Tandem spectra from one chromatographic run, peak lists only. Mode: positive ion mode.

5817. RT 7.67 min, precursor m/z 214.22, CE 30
68.36 : 100
65.52 : 96
68.27 : 96
142.63 : 95
88.88 : 95
71.17 : 89
102.10 : 88
62.99 : 87
59.20 : 87
54.28 : 86

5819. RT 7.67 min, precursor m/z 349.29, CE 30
222.61 : 100
222.62 : 73
74.71 : 48
68.76 : 40
61.05 : 40
294.25 : 38
305.53 : 38
78.00 : 37
63.49 : 37
65.91 : 37

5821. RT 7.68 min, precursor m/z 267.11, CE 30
220.76 : 100
263.32 : 12
96.60 : 12
80.77 : 12
116.94 : 12
158.55 : 11
50.67 : 11
125.20 : 11
84.78 : 11
64.97 : 11

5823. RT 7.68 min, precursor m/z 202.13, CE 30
64.85 : 100
70.39 : 92
62.33 : 90
73.42 : 82
179.79 : 81
76.71 : 81
76.61 : 79
183.92 : 78
108.49 : 76
185.22 : 75

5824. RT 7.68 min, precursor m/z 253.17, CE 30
221.72 : 100
221.71 : 39
70.54 : 27
106.88 : 25
60.11 : 24
67.51 : 24
86.75 : 24
185.93 : 23
205.50 : 23
56.11 : 23

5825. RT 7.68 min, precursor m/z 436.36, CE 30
221.71 : 100
221.72 : 32
301.49 : 29
107.93 : 26
63.07 : 23
68.34 : 22
71.23 : 20
198.69 : 19
71.07 : 18
100.25 : 18

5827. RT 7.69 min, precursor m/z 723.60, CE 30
224.86 : 100
161.14 : 37
68.08 : 35
58.52 : 34
446.64 : 33
60.73 : 32
275.07 : 32
145.48 : 32
88.36 : 31
63.86 : 29

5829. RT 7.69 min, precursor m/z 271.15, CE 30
65.21 : 100
70.87 : 88
263.12 : 79
101.64 : 77
80.49 : 75
58.54 : 74
63.04 : 72
193.86 : 70
65.98 : 70
62.75 : 70

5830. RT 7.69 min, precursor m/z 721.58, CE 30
221.59 : 100
301.49 : 37
301.48 : 27
70.94 : 27
68.04 : 25
77.25 : 22
68.06 : 21
62.80 : 21
655.28 : 20
70.93 : 20

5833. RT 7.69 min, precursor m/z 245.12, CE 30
224.79 : 100
77.34 : 55
227.72 : 49
68.14 : 47
77.35 : 46
70.96 : 45
130.39 : 44
50.12 : 44
65.53 : 44
84.68 : 44

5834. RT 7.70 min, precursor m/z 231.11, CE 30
225.35 : 100
70.86 : 46
73.91 : 45
73.77 : 45
60.40 : 43
73.91 : 41
129.06 : 39
63.36 : 38
65.30 : 38
134.38 : 37

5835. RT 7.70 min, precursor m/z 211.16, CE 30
68.03 : 100
102.11 : 97
54.48 : 94
62.78 : 93
126.17 : 92
157.03 : 91
108.13 : 90
82.37 : 90
202.77 : 90
52.85 : 89

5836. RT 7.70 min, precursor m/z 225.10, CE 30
221.04 : 100
221.05 : 30
62.79 : 18
73.98 : 18
191.97 : 17
62.83 : 17
93.62 : 17
65.35 : 16
62.73 : 16
68.07 : 16

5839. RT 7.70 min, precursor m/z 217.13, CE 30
118.03 : 100
65.33 : 98
51.47 : 88
214.14 : 86
185.05 : 85
202.77 : 83
89.67 : 82
81.74 : 82
65.41 : 82
56.06 : 80

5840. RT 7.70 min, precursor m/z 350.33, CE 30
301.49 : 100
102.11 : 46
222.94 : 39
80.73 : 39
312.60 : 38
166.99 : 37
73.98 : 37
285.61 : 36
169.51 : 36
159.50 : 36

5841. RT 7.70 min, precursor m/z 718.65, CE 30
221.95 : 100
301.49 : 37
102.10 : 27
623.18 : 26
70.93 : 26
355.53 : 25
408.82 : 25
96.40 : 25
73.98 : 24
80.71 : 24

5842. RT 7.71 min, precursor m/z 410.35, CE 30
221.59 : 100
301.49 : 38
213.82 : 25
304.83 : 22
211.92 : 20
67.12 : 20
77.03 : 19
245.03 : 19
154.60 : 19
62.85 : 19

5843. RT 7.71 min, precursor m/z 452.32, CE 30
221.57 : 100
221.59 : 84
301.49 : 72
73.77 : 42
63.36 : 39
178.54 : 38
77.88 : 38
309.80 : 38
400.32 : 37
85.31 : 36

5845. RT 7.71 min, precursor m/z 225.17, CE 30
221.92 : 100
62.95 : 25
68.14 : 23
65.31 : 21
185.19 : 20
68.76 : 20
145.16 : 19
118.93 : 19
225.51 : 19
114.90 : 18

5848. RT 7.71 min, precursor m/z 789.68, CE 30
221.76 : 100
301.49 : 29
153.01 : 20
336.24 : 19
479.97 : 18
59.22 : 18
74.56 : 18
203.87 : 17
192.62 : 17
213.77 : 17

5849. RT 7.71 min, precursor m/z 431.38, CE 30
221.75 : 100
221.76 : 51
301.49 : 36
63.40 : 30
302.74 : 27
94.14 : 27
189.25 : 26
68.10 : 25
75.28 : 25
167.95 : 25

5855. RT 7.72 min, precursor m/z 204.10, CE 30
71.46 : 100
65.89 : 99
127.70 : 96
106.94 : 92
68.56 : 91
86.07 : 88
114.05 : 87
118.49 : 85
89.16 : 80
53.05 : 79

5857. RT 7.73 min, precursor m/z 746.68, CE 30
224.57 : 100
62.74 : 52
159.15 : 47
256.70 : 45
401.97 : 44
65.40 : 43
93.76 : 43
89.07 : 43
66.00 : 43
125.04 : 43

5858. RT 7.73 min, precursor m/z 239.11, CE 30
222.11 : 100
222.10 : 59
62.83 : 32
188.42 : 32
105.07 : 30
70.24 : 30
62.83 : 29
88.63 : 28
178.97 : 28
131.86 : 27

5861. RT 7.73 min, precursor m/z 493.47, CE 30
221.30 : 100
301.48 : 35
221.28 : 27
78.06 : 18
468.36 : 18
66.04 : 18
135.37 : 17
230.00 : 17
75.20 : 17
279.19 : 17

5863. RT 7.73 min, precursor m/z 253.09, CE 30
223.61 : 100
189.31 : 49
127.25 : 47
71.01 : 45
115.26 : 44
66.31 : 44
65.28 : 43
77.30 : 43
63.88 : 42
112.43 : 42

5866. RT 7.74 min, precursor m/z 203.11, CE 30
60.33 : 100
67.95 : 90
56.18 : 90
62.68 : 87
72.53 : 79
83.30 : 78
62.73 : 77
98.88 : 76
77.00 : 74
52.91 : 63

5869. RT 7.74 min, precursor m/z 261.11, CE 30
222.41 : 100
150.10 : 29
194.85 : 26
57.63 : 23
62.88 : 22
55.57 : 22
52.99 : 22
152.01 : 21
74.06 : 21
248.27 : 21

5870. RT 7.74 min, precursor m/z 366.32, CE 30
221.96 : 100
301.49 : 35
167.72 : 23
337.85 : 23
88.37 : 23
224.47 : 22
184.13 : 22
102.17 : 20
226.39 : 20
106.12 : 20

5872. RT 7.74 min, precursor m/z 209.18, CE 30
68.02 : 100
70.84 : 100
80.54 : 97
77.12 : 96
137.88 : 93
141.60 : 93
159.94 : 92
168.39 : 85
112.13 : 83
161.10 : 82

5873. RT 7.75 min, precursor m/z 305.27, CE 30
223.25 : 100
223.23 : 43
63.33 : 37
65.86 : 36
254.68 : 35
89.10 : 34
76.77 : 34
63.35 : 34
124.99 : 34
62.06 : 31

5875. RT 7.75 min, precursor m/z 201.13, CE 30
64.62 : 100
75.04 : 99
70.90 : 95
62.81 : 93
129.54 : 93
65.48 : 92
88.50 : 90
166.10 : 88
76.53 : 87
60.16 : 86

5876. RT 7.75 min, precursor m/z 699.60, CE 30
222.92 : 100
71.04 : 28
156.00 : 26
301.49 : 26
80.73 : 26
339.22 : 25
77.26 : 25
618.05 : 25
62.89 : 24
77.18 : 24

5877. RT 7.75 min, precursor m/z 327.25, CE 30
221.84 : 100
301.48 : 35
84.37 : 20
68.11 : 19
70.85 : 19
68.07 : 19
126.15 : 19
109.65 : 19
93.61 : 19
98.33 : 18

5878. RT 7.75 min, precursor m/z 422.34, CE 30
221.47 : 100
301.48 : 26
70.94 : 23
62.85 : 19
65.29 : 18
295.85 : 18
65.34 : 18
87.87 : 17
231.10 : 17
361.40 : 17

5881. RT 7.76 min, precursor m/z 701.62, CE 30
222.99 : 100
301.49 : 48
531.85 : 34
62.90 : 32
581.03 : 32
91.06 : 31
77.37 : 30
172.78 : 30
63.94 : 29
114.64 : 29

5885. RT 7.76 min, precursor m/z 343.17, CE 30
222.69 : 100
147.05 : 29
222.75 : 28
301.49 : 27
78.69 : 25
63.37 : 25
59.80 : 24
65.91 : 24
59.26 : 22
54.71 : 22

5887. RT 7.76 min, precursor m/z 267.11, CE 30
221.38 : 100
221.37 : 83
68.21 : 36
167.56 : 31
120.84 : 29
84.63 : 29
84.47 : 28
106.08 : 28
71.08 : 28
251.62 : 27

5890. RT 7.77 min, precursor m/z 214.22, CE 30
102.10 : 100
58.72 : 99
68.08 : 98
88.28 : 97
64.30 : 97
207.92 : 95
84.35 : 95
171.63 : 91
199.83 : 91
110.56 : 88

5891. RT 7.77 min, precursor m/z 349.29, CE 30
222.62 : 100
222.63 : 28
71.55 : 26
268.18 : 24
236.42 : 24
186.92 : 23
192.04 : 23
235.16 : 23
121.20 : 22
50.09 : 22

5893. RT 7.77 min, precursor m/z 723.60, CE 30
220.76 : 100
301.49 : 42
220.75 : 30
481.90 : 16
84.58 : 16
140.25 : 14
98.55 : 14
558.50 : 14
201.31 : 14
68.27 : 14

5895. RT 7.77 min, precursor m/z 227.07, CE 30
67.96 : 100
175.30 : 94
180.12 : 91
193.49 : 89
68.03 : 86
170.97 : 85
130.20 : 85
100.47 : 84
62.78 : 81
82.81 : 80

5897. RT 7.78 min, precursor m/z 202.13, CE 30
65.86 : 100
63.32 : 90
52.71 : 82
106.82 : 81
63.33 : 79
85.11 : 77
65.97 : 76
177.64 : 74
58.72 : 74
53.30 : 72

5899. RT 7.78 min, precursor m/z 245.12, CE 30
224.86 : 100
88.98 : 62
73.76 : 58
65.32 : 55
65.18 : 52
56.02 : 51
80.24 : 51
67.68 : 49
111.74 : 46
53.83 : 44

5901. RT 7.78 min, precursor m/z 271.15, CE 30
107.17 : 100
96.85 : 99
70.97 : 97
65.34 : 97
100.06 : 95
206.75 : 92
84.31 : 91
65.20 : 90
265.47 : 87
103.34 : 87

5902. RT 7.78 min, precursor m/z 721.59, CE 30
221.29 : 100
301.49 : 36
68.08 : 18
252.83 : 16
704.25 : 15
65.32 : 15
59.75 : 15
408.85 : 15
104.02 : 14
130.49 : 14

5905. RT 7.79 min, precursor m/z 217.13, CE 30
150.54 : 100
65.34 : 97
150.20 : 97
54.69 : 96
62.57 : 94
89.98 : 94
82.49 : 92
60.30 : 91
207.34 : 91
58.05 : 91

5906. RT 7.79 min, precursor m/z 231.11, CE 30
224.95 : 100
224.94 : 71
85.28 : 61
166.92 : 55
92.69 : 52
102.09 : 47
198.80 : 46
74.85 : 46
65.36 : 45
58.78 : 44

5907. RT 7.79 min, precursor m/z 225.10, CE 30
225.36 : 100
62.76 : 83
70.85 : 80
225.35 : 73
65.33 : 70
84.01 : 70
65.29 : 68
64.57 : 66
88.30 : 64
60.46 : 64

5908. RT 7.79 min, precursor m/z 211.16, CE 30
199.07 : 100
67.92 : 95
72.36 : 94
65.30 : 94
107.98 : 92
58.87 : 92
60.29 : 91
99.71 : 89
83.50 : 89
106.28 : 89

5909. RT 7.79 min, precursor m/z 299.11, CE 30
223.35 : 100
63.34 : 61
146.90 : 57
68.53 : 54
221.43 : 53
225.13 : 51
99.74 : 50
65.99 : 50
60.93 : 49
74.56 : 49

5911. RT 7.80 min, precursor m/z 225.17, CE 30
222.61 : 100
222.60 : 54
107.67 : 41
150.04 : 41
79.50 : 41
165.53 : 40
193.20 : 39
99.30 : 39
112.44 : 38
69.22 : 37

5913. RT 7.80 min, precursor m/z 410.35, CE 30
301.49 : 100
389.60 : 38
62.82 : 37
189.77 : 33
68.01 : 32
68.02 : 32
235.83 : 32
62.73 : 31
296.98 : 31
116.69 : 30

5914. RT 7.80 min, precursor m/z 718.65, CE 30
221.58 : 100
221.60 : 92
301.49 : 50
68.01 : 38
77.18 : 37
120.29 : 35
97.18 : 34
126.20 : 34
70.97 : 33
75.03 : 32

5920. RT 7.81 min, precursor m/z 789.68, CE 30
224.94 : 100
744.38 : 54
72.42 : 52
269.95 : 52
122.20 : 49
62.79 : 48
68.01 : 48
504.59 : 48
286.05 : 47
285.65 : 46

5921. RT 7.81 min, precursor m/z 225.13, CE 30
224.93 : 100
68.66 : 76
129.98 : 66
174.68 : 64
68.59 : 62
77.95 : 61
224.94 : 61
68.66 : 60
138.20 : 58
150.74 : 57

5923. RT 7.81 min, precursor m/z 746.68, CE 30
222.76 : 100
301.49 : 61
327.32 : 36
65.41 : 35
68.14 : 35
666.05 : 35
92.71 : 35
68.17 : 33
746.33 : 33
211.23 : 33

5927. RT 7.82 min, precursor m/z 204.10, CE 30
195.71 : 100
98.08 : 92
60.54 : 91
138.64 : 90
58.39 : 89
186.93 : 87
63.37 : 85
171.06 : 82
85.42 : 82
58.67 : 81

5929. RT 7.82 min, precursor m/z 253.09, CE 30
224.58 : 100
168.89 : 57
70.84 : 52
62.79 : 52
125.02 : 51
126.77 : 49
62.72 : 48
107.27 : 48
224.57 : 47
106.87 : 46

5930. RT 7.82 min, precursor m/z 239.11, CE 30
222.10 : 100
68.01 : 26
65.29 : 25
80.66 : 25
212.05 : 25
74.68 : 25
68.00 : 23
60.79 : 22
59.44 : 21
102.09 : 21

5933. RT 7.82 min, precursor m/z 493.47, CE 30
221.30 : 100
221.28 : 38
66.00 : 24
68.74 : 24
71.67 : 22
147.80 : 22
81.73 : 22
243.84 : 22
196.10 : 22
77.28 : 21

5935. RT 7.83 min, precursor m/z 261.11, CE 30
223.62 : 100
65.37 : 33
67.97 : 33
65.39 : 33
79.87 : 31
68.17 : 31
63.69 : 28
138.00 : 28
50.28 : 26
65.33 : 24

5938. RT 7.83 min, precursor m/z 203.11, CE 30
80.68 : 100
70.97 : 89
109.04 : 88
68.12 : 86
58.31 : 81
65.35 : 81
80.75 : 81
164.45 : 81
74.02 : 80
115.50 : 79

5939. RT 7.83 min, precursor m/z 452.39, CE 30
221.58 : 100
221.57 : 48
301.49 : 38
81.99 : 23
152.93 : 23
81.43 : 23
114.21 : 23
171.43 : 22
147.37 : 22
311.43 : 22

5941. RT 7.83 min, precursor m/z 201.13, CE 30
191.84 : 100
65.37 : 91
189.95 : 90
67.00 : 89
70.90 : 89
62.85 : 86
60.96 : 77
107.47 : 76
60.57 : 75
60.99 : 73

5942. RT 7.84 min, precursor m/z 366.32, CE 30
221.96 : 100
221.98 : 79
301.49 : 54
84.44 : 53
65.35 : 48
62.84 : 48
119.71 : 43
130.53 : 42
194.11 : 41
259.18 : 41

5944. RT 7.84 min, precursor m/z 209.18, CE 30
65.30 : 100
67.99 : 91
102.09 : 77
68.05 : 77
77.38 : 76
104.47 : 76
131.85 : 73
109.25 : 73
65.35 : 72
91.06 : 71

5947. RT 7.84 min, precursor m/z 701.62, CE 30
301.50 : 100
141.52 : 68
70.75 : 67
145.33 : 65
67.78 : 65
77.64 : 60
113.98 : 60
65.21 : 60
87.94 : 59
377.10 : 59

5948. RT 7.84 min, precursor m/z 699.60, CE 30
222.92 : 100
670.88 : 23
147.69 : 20
62.64 : 20
223.04 : 20
206.74 : 20
538.29 : 19
70.62 : 19
68.29 : 19
53.49 : 18

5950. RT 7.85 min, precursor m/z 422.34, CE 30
221.72 : 100
301.49 : 32
240.19 : 19
73.59 : 19
62.70 : 19
389.44 : 18
103.86 : 18
128.03 : 17
68.32 : 16
153.32 : 16

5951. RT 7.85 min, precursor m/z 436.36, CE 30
221.71 : 100
301.49 : 42
221.70 : 34
167.37 : 24
63.25 : 23
157.89 : 23
129.80 : 23
77.85 : 22
63.23 : 22
64.36 : 22

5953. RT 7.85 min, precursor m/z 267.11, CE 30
222.99 : 100
102.09 : 35
54.27 : 34
101.87 : 33
103.11 : 33
123.43 : 32
105.06 : 32
181.63 : 31
58.55 : 30
59.38 : 27

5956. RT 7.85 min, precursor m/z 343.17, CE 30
221.70 : 100
301.48 : 38
62.86 : 27
254.41 : 27
70.94 : 25
329.59 : 22
68.10 : 20
183.71 : 20
62.70 : 20
59.29 : 20

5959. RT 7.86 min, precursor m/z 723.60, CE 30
225.26 : 100
435.53 : 59
310.15 : 57
432.17 : 53
65.43 : 52
306.62 : 52
68.07 : 52
83.77 : 52
310.17 : 50
144.01 : 49

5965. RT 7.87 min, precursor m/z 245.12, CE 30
222.63 : 100
131.13 : 31
81.73 : 28
211.83 : 28
143.52 : 27
139.54 : 26
62.88 : 25
191.34 : 25
81.62 : 24
174.29 : 23

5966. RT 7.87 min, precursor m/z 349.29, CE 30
225.65 : 100
84.47 : 53
70.89 : 53
62.79 : 53
65.27 : 50
68.00 : 49
104.78 : 49
97.50 : 48
65.26 : 48
180.94 : 48

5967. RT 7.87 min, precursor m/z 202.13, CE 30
71.04 : 100
68.17 : 93
95.03 : 86
113.23 : 83
77.35 : 83
92.78 : 83
142.68 : 83
187.65 : 82
87.09 : 81
181.42 : 80

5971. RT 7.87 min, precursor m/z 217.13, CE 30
133.44 : 100
77.18 : 99
68.12 : 97
194.88 : 96
209.06 : 95
62.77 : 94
134.59 : 91
68.95 : 91
62.79 : 90
60.30 : 89

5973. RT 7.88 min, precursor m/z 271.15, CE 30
70.86 : 100
73.91 : 93
81.73 : 90
91.91 : 90
223.01 : 87
258.64 : 86
104.27 : 85
73.76 : 84
50.51 : 82
158.48 : 81

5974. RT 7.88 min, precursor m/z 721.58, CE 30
224.71 : 100
132.59 : 44
150.55 : 40
88.25 : 39
84.37 : 37
123.60 : 37
58.16 : 37
348.64 : 35
202.26 : 34
111.76 : 34

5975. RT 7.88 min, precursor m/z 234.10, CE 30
224.70 : 100
191.95 : 49
63.31 : 48
174.78 : 48
130.95 : 47
56.46 : 45
143.69 : 44
123.49 : 43
120.41 : 43
125.26 : 43

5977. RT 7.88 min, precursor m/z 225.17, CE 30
224.78 : 100
68.00 : 40
174.59 : 37
93.64 : 37
53.49 : 36
218.01 : 36
102.81 : 35
65.36 : 34
73.36 : 34
62.90 : 33

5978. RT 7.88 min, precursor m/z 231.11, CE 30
225.35 : 100
62.72 : 40
131.61 : 37
93.01 : 36
75.18 : 36
105.88 : 35
68.00 : 34
65.32 : 34
227.75 : 33
80.63 : 33

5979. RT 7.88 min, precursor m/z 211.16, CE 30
99.64 : 100
65.86 : 98
77.29 : 98
98.02 : 94
70.82 : 92
70.95 : 92
59.45 : 90
130.70 : 85
60.35 : 84
99.61 : 83

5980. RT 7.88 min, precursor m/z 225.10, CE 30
67.98 : 100
107.43 : 99
155.61 : 95
62.75 : 94
180.14 : 93
50.04 : 93
62.71 : 93
95.33 : 89
65.29 : 82

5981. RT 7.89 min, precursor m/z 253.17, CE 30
224.24 : 100
224.23 : 93
110.53 : 64
76.63 : 58
95.63 : 56
93.81 : 55
155.67 : 53
170.41 : 52
91.90 : 51
131.13 : 51

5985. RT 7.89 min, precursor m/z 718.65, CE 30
221.95 : 100
382.72 : 26
473.70 : 25
231.03 : 24
62.85 : 24
233.17 : 23
88.57 : 23
301.50 : 23
62.88 : 22
443.63 : 22

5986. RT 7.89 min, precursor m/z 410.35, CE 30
221.59 : 100
301.50 : 18
116.99 : 17
324.74 : 16
70.90 : 16
242.32 : 16
129.10 : 15
80.75 : 15
88.30 : 15
163.40 : 15

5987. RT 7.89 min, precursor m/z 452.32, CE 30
221.58 : 100
301.49 : 35
343.83 : 24
66.01 : 21
211.60 : 21
71.56 : 21
412.37 : 20
342.22 : 20
244.88 : 20
94.55 : 20

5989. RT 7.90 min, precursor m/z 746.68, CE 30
221.92 : 100
301.49 : 40
736.16 : 24
59.25 : 22
461.68 : 20
183.01 : 20
595.41 : 20
179.23 : 19
133.90 : 19
346.68 : 19

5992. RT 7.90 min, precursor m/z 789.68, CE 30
221.76 : 100
221.75 : 44
301.49 : 37
300.92 : 27
216.68 : 24
60.02 : 24
65.31 : 22
62.66 : 21
510.37 : 21
84.40 : 20

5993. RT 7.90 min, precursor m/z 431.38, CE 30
221.76 : 100
221.74 : 53
117.49 : 32
63.53 : 32
53.41 : 32
262.70 : 30
213.17 : 29
205.74 : 29
85.26 : 29
254.51 : 28

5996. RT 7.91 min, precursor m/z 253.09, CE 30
225.58 : 100
218.63 : 67
125.07 : 65
108.55 : 65
157.34 : 63
141.82 : 61
207.90 : 60
77.51 : 59
92.06 : 55
134.32 : 55

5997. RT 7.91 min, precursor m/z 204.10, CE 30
187.12 : 100
61.33 : 81
108.37 : 79
130.81 : 78
81.73 : 76
92.51 : 76
173.55 : 75
65.32 : 74
123.78 : 68

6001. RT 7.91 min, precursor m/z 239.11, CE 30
224.07 : 100
65.32 : 38
109.74 : 37
62.90 : 34
177.58 : 33
65.40 : 33
97.21 : 33
92.51 : 32
231.21 : 32
129.60 : 31

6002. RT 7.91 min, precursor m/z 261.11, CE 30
222.11 : 100
68.08 : 26
68.07 : 26
68.07 : 22
152.14 : 22
205.68 : 21
139.48 : 21
59.40 : 21
156.51 : 20
62.90 : 20

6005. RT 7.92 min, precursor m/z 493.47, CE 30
221.30 : 100
301.49 : 53
221.28 : 42
63.46 : 24
66.02 : 23
63.44 : 23
225.15 : 22
253.81 : 21
68.64 : 21
106.80 : 19

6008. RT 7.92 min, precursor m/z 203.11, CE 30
65.39 : 100
102.14 : 82
65.37 : 80
68.08 : 79
65.28 : 71
62.83 : 71
98.62 : 70
87.26 : 68
77.23 : 67
62.77 : 67

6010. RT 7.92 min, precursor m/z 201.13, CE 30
88.27 : 100
76.94 : 97
101.88 : 94
110.74 : 91
65.06 : 91
70.76 : 90
132.46 : 89
89.47 : 88
67.91 : 87
73.85 : 84

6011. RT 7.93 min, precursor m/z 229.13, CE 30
224.82 : 100
60.96 : 60
224.84 : 58
85.15 : 56
101.58 : 54
71.54 : 54
171.66 : 53
108.38 : 50
54.48 : 48
56.43 : 47

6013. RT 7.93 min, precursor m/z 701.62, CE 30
222.41 : 100
222.42 : 82
301.49 : 56
655.82 : 53
126.70 : 51
618.27 : 51
625.98 : 50
249.26 : 50
62.95 : 46
328.63 : 45

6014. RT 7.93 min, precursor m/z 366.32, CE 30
221.97 : 100
221.96 : 85
301.49 : 57
129.80 : 37
292.32 : 36
65.50 : 36
68.20 : 36
142.41 : 35
325.68 : 34
68.25 : 33

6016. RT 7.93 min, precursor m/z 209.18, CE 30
106.22 : 100
149.33 : 98
107.72 : 92
68.10 : 92
74.06 : 92
179.05 : 91
53.91 : 85
102.56 : 83
62.87 : 82
128.66 : 81

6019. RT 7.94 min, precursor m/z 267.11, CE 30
178.75 : 100
70.89 : 96
102.10 : 95
245.14 : 93
58.53 : 91
70.90 : 89
62.82 : 86
217.19 : 83
98.29 : 80
105.53 : 79

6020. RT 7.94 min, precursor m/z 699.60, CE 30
222.92 : 100
222.91 : 56
301.49 : 36
62.79 : 36
681.09 : 33
68.29 : 32
144.31 : 30
61.57 : 30
422.16 : 30
136.26 : 30

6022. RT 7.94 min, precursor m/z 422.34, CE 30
221.04 : 100
301.49 : 28
70.96 : 19
62.87 : 18
314.55 : 17
70.95 : 17
61.10 : 17
67.97 : 16
83.37 : 16
102.09 : 16

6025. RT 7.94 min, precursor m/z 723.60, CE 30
223.00 : 100
102.10 : 42
113.36 : 41
355.10 : 38
71.02 : 37
164.53 : 36
565.68 : 35
52.09 : 34
65.44 : 34
73.77 : 34

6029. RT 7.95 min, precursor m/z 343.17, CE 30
222.70 : 100
222.68 : 55
301.49 : 46
162.37 : 35
74.70 : 34
260.25 : 31
64.30 : 30
64.98 : 30
158.91 : 30
54.99 : 30

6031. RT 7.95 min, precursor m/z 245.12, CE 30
225.26 : 100
225.27 : 98
67.24 : 67
80.68 : 63
65.37 : 62
68.06 : 57
217.53 : 55
59.05 : 51
80.43 : 51
161.74 : 51

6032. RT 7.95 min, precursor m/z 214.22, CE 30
65.50 : 100
65.50 : 99
68.19 : 99
131.14 : 99
68.26 : 98
57.59 : 94
62.93 : 92
77.38 : 89
79.49 : 84
57.89 : 80

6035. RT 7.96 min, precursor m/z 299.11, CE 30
223.35 : 100
223.34 : 82
63.34 : 61
103.27 : 45
118.93 : 44
122.30 : 44
119.53 : 44
85.95 : 44
77.87 : 43
83.00 : 43

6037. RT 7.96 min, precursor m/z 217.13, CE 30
68.08 : 100
120.97 : 96
94.97 : 91
53.95 : 90
172.47 : 86
169.44 : 86
184.29 : 82
159.73 : 81
84.38 : 80
59.95 : 80

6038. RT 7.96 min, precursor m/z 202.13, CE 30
71.11 : 100
68.19 : 96
71.88 : 95
62.94 : 90
62.92 : 89
60.57 : 86
71.36 : 81
51.69 : 80
101.97 : 79
107.46 : 79

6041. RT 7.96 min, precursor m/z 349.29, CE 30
222.61 : 100
222.62 : 92
63.37 : 47
165.94 : 42
154.61 : 42
326.18 : 42
269.91 : 40
215.05 : 40
63.32 : 40
109.97 : 39

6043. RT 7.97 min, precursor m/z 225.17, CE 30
224.87 : 100
70.96 : 55
219.27 : 47
68.09 : 46
80.73 : 41
68.07 : 41
102.10 : 41
67.25 : 40
88.42 : 39
65.29 : 39

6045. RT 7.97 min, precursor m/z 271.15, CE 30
224.95 : 100
158.90 : 57
203.20 : 56
148.27 : 55
68.06 : 53
119.13 : 52
137.03 : 52
145.62 : 52
84.26 : 51
72.32 : 50

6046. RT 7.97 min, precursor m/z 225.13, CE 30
120.31 : 100
68.03 : 94
73.49 : 91
200.54 : 89
80.71 : 84
73.77 : 84
101.94 : 77
124.27 : 76
119.43 : 76
67.94 : 75

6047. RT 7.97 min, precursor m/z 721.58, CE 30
301.49 : 100
431.59 : 41
215.97 : 40
177.23 : 38
65.88 : 38
214.42 : 38
133.90 : 38
85.91 : 37
63.24 : 37
109.94 : 37

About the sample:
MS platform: Thermo Q Exactive HF-X Orbitrap
Preparation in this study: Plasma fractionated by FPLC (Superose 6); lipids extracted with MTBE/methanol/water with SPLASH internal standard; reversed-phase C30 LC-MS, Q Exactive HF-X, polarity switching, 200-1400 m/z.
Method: reversed phase C30, polarity switching
Run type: pooled QC
Sample: sample source: Plasma VLDL Fraction; chromatography: Reversed phase; Thermo Accucore C30 (150 x 2.1 mm, 2.6 µm); material: Blood (plasma)
Dataset: Lipidomics characterization from plasma VLDL fractions isolated from human PNPLA3 wild type and human PNPLA3(I148M) knock in mice.
